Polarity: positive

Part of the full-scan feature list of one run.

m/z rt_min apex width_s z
345.240 16.56 3.3e1 5 -
625.183 16.57 1.3e2 8 -
626.522 16.57 1.3e2 18 -
661.473 16.57 1.3e2 11 -
630.565 16.57 1.1e2 10 -
557.442 16.57 1.0e2 11 -
624.617 16.57 7.7e1 3 -
443.321 16.57 7.6e1 3 -
488.382 16.57 7.1e1 5 -
474.377 16.57 6.1e1 3 -
760.555 16.57 6.0e1 7 -
706.692 16.57 4.4e1 14 -
691.652 16.57 4.1e1 7 -
614.162 16.57 1.3e2 10 -
512.397 16.57 1.1e2 39 -
591.531 16.57 1.1e2 9 -
540.523 16.57 1.1e2 10 -
626.178 16.57 1.1e2 8 -
582.472 16.57 1.0e2 10 -
465.388 16.57 9.7e1 5 -
568.567 16.57 9.2e1 4 -
583.477 16.57 8.8e1 4 -
618.439 16.57 6.7e1 3 -
660.481 16.57 5.3e1 4 -
654.188 16.57 5.2e1 8 -
670.555 16.58 1.3e2 15 -
567.544 16.58 1.1e2 21 -
553.513 16.58 1.1e2 6 -
584.475 16.58 1.0e2 17 -
146.981 16.58 8.7e1 50 -
726.599 16.58 8.0e1 6 -
367.300 16.58 7.0e1 25 -
670.185 16.58 7.0e1 4 -
429.306 16.58 6.6e1 9 -
439.372 16.58 6.6e1 6 -
688.494 16.58 5.5e1 4 -
654.200 16.58 5.5e1 5 -
680.674 16.58 5.4e1 4 -
514.518 16.58 3.1e1 3 -
642.536 16.59 1.0e2 5 -
660.614 16.59 9.7e1 9 1
463.383 16.59 9.1e1 6 -
746.540 16.59 8.8e1 4 -
467.401 16.59 8.8e1 10 -
669.180 16.59 8.2e1 5 -
659.509 16.59 7.3e1 4 -
437.367 16.59 7.2e1 10 -
556.566 16.59 5.5e1 9 -
433.340 16.59 5.4e1 5 -
195.121 16.59 3.5e1 18 -
507.446 16.60 1.1e2 29 -
668.178 16.60 1.0e2 4 -
599.496 16.60 8.4e1 11 -
598.504 16.60 8.3e1 5 -
615.157 16.60 7.7e1 5 -
712.598 16.60 7.3e1 2 -
503.337 16.60 4.7e1 3 -
628.168 16.60 3.6e1 8 -
322.286 16.60 3.4e1 4 -
532.453 16.61 1.1e2 4 -
527.414 16.61 9.7e1 16 -
698.598 16.61 7.2e1 7 -
498.490 16.61 7.1e1 18 -
667.541 16.61 7.0e1 10 -
500.392 16.61 5.7e1 5 -
675.631 16.61 5.1e1 10 -
526.516 16.62 9.2e1 7 -
465.399 16.62 8.6e1 4 -
647.577 16.62 8.4e1 6 -
464.403 16.62 8.1e1 13 -
660.470 16.62 6.0e1 7 -
583.583 16.62 5.7e1 7 -
442.342 16.62 5.3e1 5 -
407.327 16.62 5.0e1 8 -
542.424 16.63 1.3e2 11 -
595.573 16.63 1.0e2 10 -
513.500 16.63 4.1e1 5 -
427.371 16.63 3.1e1 4 -
563.505 16.63 1.2e2 8 -
530.421 16.63 1.1e2 4 -
650.622 16.63 1.0e2 4 -
492.435 16.63 9.9e1 12 -
466.410 16.63 8.9e1 4 -
519.437 16.63 8.7e1 9 -
459.334 16.63 8.6e1 13 -
575.511 16.63 7.9e1 7 -
451.388 16.63 7.9e1 3 -
502.405 16.63 7.5e1 8 -
596.484 16.63 7.3e1 4 -
555.541 16.63 5.4e1 6 -
369.307 16.63 4.3e1 8 -
484.476 16.63 4.2e1 5 -
551.499 16.64 1.3e2 4 -
450.389 16.64 9.3e1 17 -
366.306 16.64 7.6e1 7 -
705.503 16.64 6.8e1 6 -
421.348 16.64 5.4e1 4 -
898.744 16.64 3.9e1 2 -
639.644 16.64 3.7e1 5 -
777.546 16.64 3.3e1 4 -
